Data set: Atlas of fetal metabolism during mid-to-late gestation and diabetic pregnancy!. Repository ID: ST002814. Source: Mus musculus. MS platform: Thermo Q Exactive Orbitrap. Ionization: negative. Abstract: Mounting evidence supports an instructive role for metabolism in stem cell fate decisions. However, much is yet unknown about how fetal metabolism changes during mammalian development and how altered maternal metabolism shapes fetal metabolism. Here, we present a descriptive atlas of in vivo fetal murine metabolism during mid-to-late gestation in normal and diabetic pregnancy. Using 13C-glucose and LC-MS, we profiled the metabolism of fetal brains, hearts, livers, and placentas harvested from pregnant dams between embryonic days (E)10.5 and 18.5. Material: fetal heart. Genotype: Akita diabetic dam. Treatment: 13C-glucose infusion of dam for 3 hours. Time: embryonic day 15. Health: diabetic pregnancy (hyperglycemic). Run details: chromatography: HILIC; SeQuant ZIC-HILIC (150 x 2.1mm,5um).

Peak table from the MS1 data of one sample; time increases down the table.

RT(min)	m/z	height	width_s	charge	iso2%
14.64	328.924	1.3e5	138	-	-
14.64	250.036	1.0e5	281	-	-
14.64	154.958	4.7e4	138	-	-
14.64	256.890	3.8e4	152	-	-
14.64	183.028	3.3e4	22	-	-
14.64	158.975	2.2e4	200	-	-
14.64	371.965	1.6e4	156	-	-
14.64	214.933	1.4e4	169	-	-
14.64	234.925	1.4e4	159	-	-
14.64	154.971	1.3e4	71	-	-
14.64	185.027	1.1e4	39	-	-
14.69	398.823	9.1e4	25	-	-
14.69	332.896	3.0e4	114	-	-
14.69	420.805	2.8e4	29	-	-
14.69	198.908	1.9e4	18	-	-
14.69	442.787	1.3e4	25	-	-
14.69	164.938	1.2e4	138	-	-
14.69	232.936	9.9e3	121	-	-
14.75	252.943	1.6e4	152	-	-
14.75	266.010	1.6e4	270	-	-
14.75	410.835	9.4e3	114	-	-
14.82	140.964	9.1e4	203	-	-
14.82	198.948	1.3e4	114	-	-
14.82	346.876	1.2e4	142	-	-
14.82	270.892	1.1e4	107	-	-
14.87	254.918	1.3e5	135	-	-
14.87	414.844	1.9e4	145	-	-
14.87	322.861	1.5e4	152	-	-
14.87	255.918	1.4e4	121	-	-
14.87	156.954	1.1e4	166	-	-
14.87	392.834	1.0e4	46	-	-
14.87	167.052	9.9e3	266	-	-
14.93	388.853	1.5e4	92	-	-
14.93	181.958	1.3e4	152	-	-
14.93	420.849	1.2e4	50	-	-
14.93	256.915	1.0e4	78	-	-
14.99	354.878	4.7e4	106	-	-
14.99	376.860	3.9e4	60	-	-
14.99	336.867	3.1e4	146	-	-
14.99	234.932	2.0e4	163	-	-
14.99	141.965	1.3e4	183	-	-
14.99	316.881	1.1e4	39	-	-
14.99	254.931	1.1e4	50	-	-
15.05	294.911	3.6e4	71	-	-
15.05	224.947	1.3e4	159	-	-
15.05	347.987	1.1e4	176	-	-
15.05	185.117	1.1e4	221	-	-
15.05	326.187	1.1e4	193	-	-
15.05	320.864	1.1e4	21	-	-
15.05	306.003	1.0e4	135	-	-
15.05	274.925	9.4e3	17	-	-
15.11	320.890	2.1e4	53	-	-
15.11	411.957	1.6e4	78	-	-
15.11	327.984	1.5e4	74	-	-
15.11	326.851	1.4e4	35	-	-
15.11	299.887	1.2e4	32	-	-
15.11	210.925	9.9e3	93	-	-
15.17	194.951	1.1e5	120	-	-
15.17	272.018	3.7e4	180	-	-
15.17	182.974	2.8e4	252	-	-
15.17	280.873	2.2e4	166	-	-
15.17	316.892	1.9e4	50	-	-
15.17	220.886	1.7e4	67	-	-
15.17	442.830	1.4e4	39	-	-
15.17	189.957	1.3e4	159	-	-
15.17	278.880	1.0e4	46	-	-
15.17	223.028	9.9e3	32	-	-
15.17	265.147	9.4e3	32	-	-
15.22	290.029	7.4e4	170	-	-
15.22	231.914	2.2e4	85	-	-
15.22	182.980	2.2e4	39	-	-
15.22	206.936	2.1e4	82	-	-
15.22	304.860	1.7e4	60	-	-
15.22	322.870	1.5e4	114	-	-
15.22	356.866	1.1e4	142	-	-
15.22	187.933	1.1e4	28	-	-
15.22	521.954	9.2e3	39	-	-
15.22	264.160	9.2e3	43	-	-
15.28	344.852	3.5e4	57	-	-
15.28	240.889	2.4e4	169	-	-
15.28	300.903	2.4e4	74	-	-
15.28	276.901	1.9e4	57	-	-
15.28	206.910	1.9e4	50	-	-
15.28	316.044	1.9e4	156	-	-
15.28	292.191	1.1e4	173	-	-
15.28	229.950	9.3e3	28	-	-
15.34	342.872	3.1e4	39	-	-
15.34	235.904	2.3e4	28	-	-
15.34	346.844	1.9e4	67	-	-
15.34	348.873	1.1e4	24	-	-
15.34	282.904	1.0e4	50	-	-
15.40	312.010	9.7e4	67	-	-
15.40	180.957	8.8e4	166	-	-
15.40	234.944	4.5e4	53	-	-
15.40	410.823	3.0e4	38	-	-
15.40	260.923	2.8e4	46	-	-
15.40	280.881	1.9e4	46	-	-
15.40	460.842	1.8e4	49	-	-
15.40	450.815	1.7e4	38	-	-
15.40	429.836	1.5e4	18	-	-
